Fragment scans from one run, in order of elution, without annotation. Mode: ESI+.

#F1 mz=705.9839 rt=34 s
**+++ [50-100%]** 644.017, 705.986
**++ [10-50%]** 371.965, 598.954, 645.006
**+ [0-10%]** 191.960, 231.904, 270.921, 311.944, 352.420, 384.968, 417.956, 466.839, 479.915, 504.848, 513.778, 520.001, 526.930, 551.017, 602.012, 629.976, 639.716, 640.998, 657.974, 685.989, 688.965, 690.978, 691.775

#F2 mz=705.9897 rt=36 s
**+++ [50-100%]** 644.015
**++ [10-50%]** 86.083, 186.975, 288.942, 509.945, 522.824, 550.988, 602.035, 645.014, 685.990, 686.969
**+ [0-10%]** 185.028, 373.962, 375.944, 389.987, 471.934, 494.885, 497.998, 551.685, 583.029, 589.687, 643.905, 689.084, 702.911

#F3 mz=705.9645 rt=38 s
**+++ [50-100%]** 644.012
**++ [10-50%]** 602.031, 645.022, 705.975
**+ [0-10%]** 84.082, 84.959, 124.041, 228.970, 331.954, 394.878, 413.478, 413.979, 497.991, 582.012, 601.059, 622.022, 644.235, 644.934, 646.002, 663.839, 685.045, 686.965

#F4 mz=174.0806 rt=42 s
**+++ [50-100%]** 150.016, 174.082
**++ [10-50%]** 97.968, 106.988, 122.952, 125.963, 128.948, 138.931, 142.943, 145.978, 153.959, 167.953

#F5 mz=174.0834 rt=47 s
**+++ [50-100%]** 174.081
**++ [10-50%]** 125.001, 131.932, 150.011

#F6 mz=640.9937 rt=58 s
**+++ [50-100%]** 218.011, 247.057, 380.426, 403.435, 451.095, 455.980, 489.137, 492.455, 498.001, 507.203, 518.396, 541.015, 541.992, 577.950, 580.317, 602.034, 603.026, 622.024, 634.318
**++ [10-50%]** 188.983, 248.982, 289.941, 373.979, 392.846, 486.183, 519.940, 536.724, 624.256

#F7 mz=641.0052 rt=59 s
**+++ [50-100%]** 602.021
**++ [10-50%]** 197.033, 209.901, 210.992, 219.887, 260.074, 271.975, 308.932, 315.094, 357.241, 370.893, 384.787, 391.972, 393.964, 399.153, 422.075, 435.987, 455.987, 502.023, 514.002, 552.239, 579.948, 582.017, 597.973, 602.076, 619.972, 623.789, 638.947

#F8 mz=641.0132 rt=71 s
**+++ [50-100%]** 582.043, 602.019, 622.026, 641.007
**++ [10-50%]** 183.982, 203.112, 246.977, 267.932, 311.039, 337.058, 368.830, 397.956, 418.085, 422.779, 492.714, 521.052, 522.005, 539.680, 541.983, 583.018, 583.287, 593.857, 601.401, 601.963, 624.389, 637.969, 639.487

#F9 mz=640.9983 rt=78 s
**+++ [50-100%]** 599.917, 641.003
**++ [10-50%]** 249.897, 325.314, 333.938, 346.056, 373.972, 407.278, 426.315, 426.894, 435.988, 465.901, 472.944, 477.976, 495.872, 501.990, 521.005, 541.004, 542.013, 561.994, 573.520, 580.850, 582.011, 597.230, 602.027, 603.017, 630.494, 637.966

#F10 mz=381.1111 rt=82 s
**+++ [50-100%]** 202.051
**++ [10-50%]** 122.092, 201.071, 219.029, 360.935
**+ [0-10%]** 93.068, 124.993, 130.053, 171.020, 204.044, 239.139, 298.985, 356.193, 358.843

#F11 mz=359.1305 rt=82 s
**+++ [50-100%]** 83.084
**++ [10-50%]** 180.071, 198.082
**+ [0-10%]** 84.088, 123.984, 135.938, 139.012, 180.034, 181.069, 211.074, 217.040, 228.957, 249.937, 250.933, 261.900, 265.003, 270.012, 293.020, 300.035, 314.050, 328.920, 329.347, 332.993, 341.134, 347.845, 352.018, 357.270

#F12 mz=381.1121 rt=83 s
**+++ [50-100%]** 202.051
**++ [10-50%]** 119.975, 122.092, 220.061
**+ [0-10%]** 140.108, 171.139, 236.027, 295.200, 331.209, 339.020, 356.192, 357.730, 362.935, 367.094, 378.973, 379.112

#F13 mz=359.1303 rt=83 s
**+++ [50-100%]** 83.084
**++ [10-50%]** 180.069, 270.922
**+ [0-10%]** 83.015, 85.093, 138.987, 143.004, 154.027, 170.027, 181.082, 189.002, 192.036, 197.055, 198.075, 215.017, 227.204, 237.181, 269.946, 285.188, 309.040, 311.027, 313.057, 314.037, 318.047, 338.025, 354.078, 357.135, 357.247

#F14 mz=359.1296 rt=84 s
**+++ [50-100%]** 83.084
**++ [10-50%]** 180.063, 290.062
**+ [0-10%]** 84.084, 95.086, 97.985, 154.034, 197.067, 198.072, 207.760, 213.063, 217.039, 227.199, 229.886, 270.904, 309.012, 311.041, 314.034, 318.041, 330.771, 338.031, 352.014, 357.103

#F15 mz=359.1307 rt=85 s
**+++ [50-100%]** 83.085
**++ [10-50%]** 84.088, 180.069, 311.034
**+ [0-10%]** 82.920, 135.117, 149.131, 182.072, 318.018, 338.035

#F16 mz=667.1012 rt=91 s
**+++ [50-100%]** 622.032
**++ [10-50%]** 161.006, 243.941, 602.570, 623.033
**+ [0-10%]** 224.006, 225.984, 263.944, 268.929, 274.936, 308.059, 328.960, 393.949, 397.829, 415.958, 435.941, 456.000, 475.985, 507.051, 539.987, 558.018, 603.916, 621.951, 622.956, 624.040, 624.077, 626.098, 632.614

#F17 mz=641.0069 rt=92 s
**+++ [50-100%]** 602.020
**++ [10-50%]** 123.991, 195.972, 245.941, 256.034, 311.947, 331.947, 359.038, 367.910, 408.260, 411.980, 425.084, 425.971, 476.975, 500.719, 522.856, 530.014, 562.014, 571.921, 583.738, 595.467, 598.105, 600.784

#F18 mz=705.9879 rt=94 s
**+++ [50-100%]** 644.008
**++ [10-50%]** 84.910, 705.978
**+ [0-10%]** 129.049, 265.943, 266.932, 299.984, 309.957, 318.032, 331.948, 419.426, 421.903, 526.791, 582.015, 601.778, 602.019, 602.056, 622.036, 642.523, 645.035, 646.015, 683.996

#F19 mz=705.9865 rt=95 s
**+++ [50-100%]** 644.007
**++ [10-50%]** 221.012, 524.945, 602.012, 645.009, 705.981
**+ [0-10%]** 84.080, 266.982, 294.901, 306.935, 323.038, 455.994, 458.806, 489.752, 493.695, 522.994, 558.201, 562.258, 565.763, 582.024, 588.622, 595.663, 638.818, 642.863, 643.939, 646.000, 682.891, 703.977

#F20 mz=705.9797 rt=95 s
**+++ [50-100%]** 644.011, 705.986
**++ [10-50%]** 82.943, 188.008, 562.031, 582.024, 602.029, 645.009
**+ [0-10%]** 177.036, 210.926, 236.929, 245.962, 288.882, 302.965, 373.951, 446.826, 484.885, 502.991, 575.007, 575.041, 617.986, 625.169, 671.731, 681.116

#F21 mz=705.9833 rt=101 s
**+++ [50-100%]** 644.008, 705.987
**++ [10-50%]** 84.959, 226.922, 273.951, 290.004, 361.242, 584.951, 602.023, 611.969, 645.018
**+ [0-10%]** 205.946, 321.207, 351.005, 376.959, 404.940, 415.983, 460.715, 467.939, 515.954, 559.712, 582.009, 601.967, 603.009, 603.044, 641.015, 646.008, 684.661

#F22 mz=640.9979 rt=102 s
**+++ [50-100%]** 582.014, 641.005
**++ [10-50%]** 210.919, 269.975, 330.843, 392.042, 418.828, 423.459, 455.997, 509.958, 517.676, 555.760, 562.016, 568.700, 589.822, 599.946, 602.026

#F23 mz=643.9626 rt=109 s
**+++ [50-100%]** 640.998
**++ [10-50%]** 205.225, 208.962, 227.918, 272.855, 275.066, 290.024, 293.938, 305.001, 316.859, 320.881, 355.004, 370.821, 373.970, 375.956, 415.989, 483.330, 546.945, 576.738, 597.775, 602.023, 631.957, 638.614, 638.743, 640.910, 641.148, 641.516, 641.993

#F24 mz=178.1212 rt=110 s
**+++ [50-100%]** 178.122
**++ [10-50%]** 146.961
**+ [0-10%]** 84.957, 103.038, 106.993, 107.013, 119.048, 128.087, 128.951, 131.002, 150.015, 158.969

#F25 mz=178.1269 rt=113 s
**+++ [50-100%]** 119.047
**++ [10-50%]** 78.999, 82.066, 102.969, 128.952, 130.992, 132.000, 141.043, 150.006, 158.962, 167.021, 174.981

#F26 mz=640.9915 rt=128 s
**+++ [50-100%]** 602.023
**++ [10-50%]** 166.009, 261.911, 315.914, 329.945, 342.903, 451.050, 457.974, 479.028, 485.926, 495.027, 502.342, 505.827, 507.164, 509.020, 510.937, 511.349, 517.995, 521.967, 533.533, 534.976, 539.999, 548.227, 591.924, 596.493, 602.947, 622.031, 622.339

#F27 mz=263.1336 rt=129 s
**+++ [50-100%]** 261.125, 263.136
**++ [10-50%]** 117.068, 158.081, 158.978, 216.967, 217.022, 218.058, 230.837, 239.023, 258.002

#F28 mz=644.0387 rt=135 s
**+++ [50-100%]** 602.017, 641.017, 641.502
**++ [10-50%]** 99.043, 177.111, 182.076, 230.975, 277.019, 316.945, 330.965, 344.980, 348.937, 351.060, 408.871, 409.846, 442.100, 506.042, 521.990, 551.114, 558.323, 580.978, 581.012, 588.984, 594.305, 597.925, 603.045, 614.023, 641.266

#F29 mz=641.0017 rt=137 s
**+++ [50-100%]** 640.999
**++ [10-50%]** 156.077, 157.106, 181.953, 211.099, 216.000, 231.009, 251.031, 322.876, 347.687, 369.060, 440.712, 469.232, 487.587, 507.316, 518.001, 521.989, 538.839, 546.229, 562.945, 577.811, 577.952, 578.055, 578.749, 582.001, 588.705, 602.018, 622.127

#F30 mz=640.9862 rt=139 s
**+++ [50-100%]** 602.021
**++ [10-50%]** 133.067, 140.066, 143.081, 145.025, 270.924, 272.939, 330.047, 341.078, 364.134, 422.935, 454.002, 459.960, 464.031, 495.991, 510.022, 521.045, 521.990, 562.012, 563.200, 581.155, 582.015, 593.342, 594.904, 603.035, 619.970, 637.091, 637.965

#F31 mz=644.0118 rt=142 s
**+++ [50-100%]** 644.009
**++ [10-50%]** 78.068, 113.071, 290.923, 578.541, 602.008, 603.016, 641.029, 641.506
**+ [0-10%]** 185.090, 286.026, 305.991, 357.084, 357.221, 372.838, 375.950, 393.967, 394.076, 448.499, 456.014, 458.536, 496.774, 502.767, 517.795, 582.001, 585.205, 640.180, 641.274

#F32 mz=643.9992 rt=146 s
**+++ [50-100%]** 644.005
**++ [10-50%]** 125.051, 447.062, 460.220, 602.015, 641.008, 641.505
**+ [0-10%]** 92.083, 126.057, 210.948, 229.927, 244.902, 327.992, 330.911, 334.940, 362.204, 363.159, 378.099, 393.969, 395.156, 417.059, 463.273, 522.800, 560.009, 580.995, 581.689, 603.038, 620.288

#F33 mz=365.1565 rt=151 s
**+++ [50-100%]** 363.162
**++ [10-50%]** 305.152, 365.161
**+ [0-10%]** 306.161

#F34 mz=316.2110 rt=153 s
**+++ [50-100%]** 102.090, 316.212
**++ [10-50%]** 123.115
**+ [0-10%]** 84.079, 103.095, 153.042, 194.123, 213.096, 242.928, 243.043, 285.895, 291.893, 314.177

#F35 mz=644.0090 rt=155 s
**+++ [50-100%]** 644.010
**++ [10-50%]** 558.571, 602.030, 641.007, 641.508
**+ [0-10%]** 214.958, 222.013, 229.995, 259.166, 276.887, 284.050, 304.917, 339.235, 373.959, 426.181, 429.161, 443.130, 449.938, 456.987, 474.994, 497.921, 562.012, 569.583, 592.991, 602.072, 608.059, 612.344, 641.323

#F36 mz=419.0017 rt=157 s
**+++ [50-100%]** 419.004
**++ [10-50%]** 219.020, 221.020, 227.997, 238.987, 240.981
**+ [0-10%]** 85.029, 87.042, 121.001, 124.990, 158.999, 189.076, 198.995, 200.988, 202.986, 214.052, 231.026, 236.978, 237.998, 238.025, 309.012, 311.000, 317.997, 326.986, 327.984, 328.977, 344.982, 416.988

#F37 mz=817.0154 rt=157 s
**+++ [50-100%]** 419.003, 421.000
**++ [10-50%]** 221.019, 420.007, 422.005, 422.997
**+ [0-10%]** 240.984, 244.980, 416.997

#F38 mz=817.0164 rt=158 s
**+++ [50-100%]** 419.003, 421.001
**++ [10-50%]** 422.002, 422.996
**+ [0-10%]** 240.979, 416.994, 418.000, 418.494, 420.008

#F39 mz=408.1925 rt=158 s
**+++ [50-100%]** 349.181, 408.193
**++ [10-50%]** 350.184
**+ [0-10%]** 89.010, 123.002, 137.064, 152.978, 158.999, 163.027, 184.139, 221.096, 230.137, 259.089, 295.058, 298.151, 306.167, 307.148, 324.130, 343.037, 346.225, 349.261, 364.863, 367.217, 405.767, 406.173

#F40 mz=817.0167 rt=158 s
**+++ [50-100%]** 418.999, 421.001
**++ [10-50%]** 163.015, 238.982, 416.989, 420.007, 422.000, 422.994
**+ [0-10%]** 103.919, 199.069, 222.015, 240.986, 254.945, 295.018, 373.085, 395.114, 397.049, 402.148, 419.345, 419.957, 422.945, 443.407, 445.146, 452.978, 557.800, 602.520, 615.502, 741.411

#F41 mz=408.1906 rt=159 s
**+++ [50-100%]** 408.191
**++ [10-50%]** 349.182
**+ [0-10%]** 140.067, 176.993, 186.084, 225.100, 239.011, 272.007, 289.157, 319.996, 350.185, 357.236, 382.682, 384.229

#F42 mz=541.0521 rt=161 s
**+++ [50-100%]** 156.011, 271.033
**++ [10-50%]** 272.033
**+ [0-10%]** 108.043, 273.027

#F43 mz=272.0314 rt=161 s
**+++ [50-100%]** 156.011
**++ [10-50%]** 92.048, 108.044
**+ [0-10%]** 157.013, 272.034

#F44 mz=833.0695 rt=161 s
**+++ [50-100%]** 293.013
**++ [10-50%]** 294.016, 563.041
**+ [0-10%]** 295.006

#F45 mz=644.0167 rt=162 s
**+++ [50-100%]** 644.007
**++ [10-50%]** 271.034, 371.230, 571.959, 602.025, 640.467, 641.003, 641.250, 641.462, 641.505, 641.734
**+ [0-10%]** 253.122, 273.073, 308.026, 336.172, 347.875, 400.182, 403.043, 446.093, 478.004, 507.562, 510.002, 573.348, 576.570, 589.739, 598.989, 607.012, 617.954

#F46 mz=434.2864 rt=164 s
**+++ [50-100%]** 133.085, 415.253
**++ [10-50%]** 89.059, 177.110, 416.257, 432.282

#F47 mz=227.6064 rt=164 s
**+++ [50-100%]** 145.015, 161.065, 205.083
**++ [10-50%]** 108.047, 114.972, 126.056, 137.014, 140.997, 163.939, 177.059, 180.065, 180.103, 182.940, 186.951, 195.044, 208.089, 209.183, 221.085, 225.065

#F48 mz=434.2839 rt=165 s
**+++ [50-100%]** 415.253
**++ [10-50%]** 89.059, 133.085, 177.111, 416.256, 417.253, 432.279
**+ [0-10%]** 221.137, 265.170, 283.179, 371.225

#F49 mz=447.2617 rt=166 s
**+++ [50-100%]** 429.233
**++ [10-50%]** 89.059, 103.038, 133.085, 175.090, 177.112, 393.215, 430.238, 447.260
**+ [0-10%]** 103.081, 131.073, 191.093, 221.142, 235.116, 271.061, 279.128, 279.151, 295.169, 341.184, 347.146, 383.235, 385.206, 411.227, 411.758, 431.238

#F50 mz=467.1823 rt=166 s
**+++ [50-100%]** 465.194
**++ [10-50%]** 407.182

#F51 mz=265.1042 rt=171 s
**+++ [50-100%]** 265.102
**+ [0-10%]** 80.947, 135.115, 167.003, 177.136, 182.049, 186.112, 213.974, 225.042, 233.096, 241.105, 247.241, 249.025

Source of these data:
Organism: Homo sapiens
Instrument: maXis impact HD
Method: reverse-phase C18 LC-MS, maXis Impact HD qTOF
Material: stool (fecal swab)
Extract: 90% ethanol-water
Project: American Gut Phase 1 - Metabolomics
Keywords: human, stool, fecal, metabolome
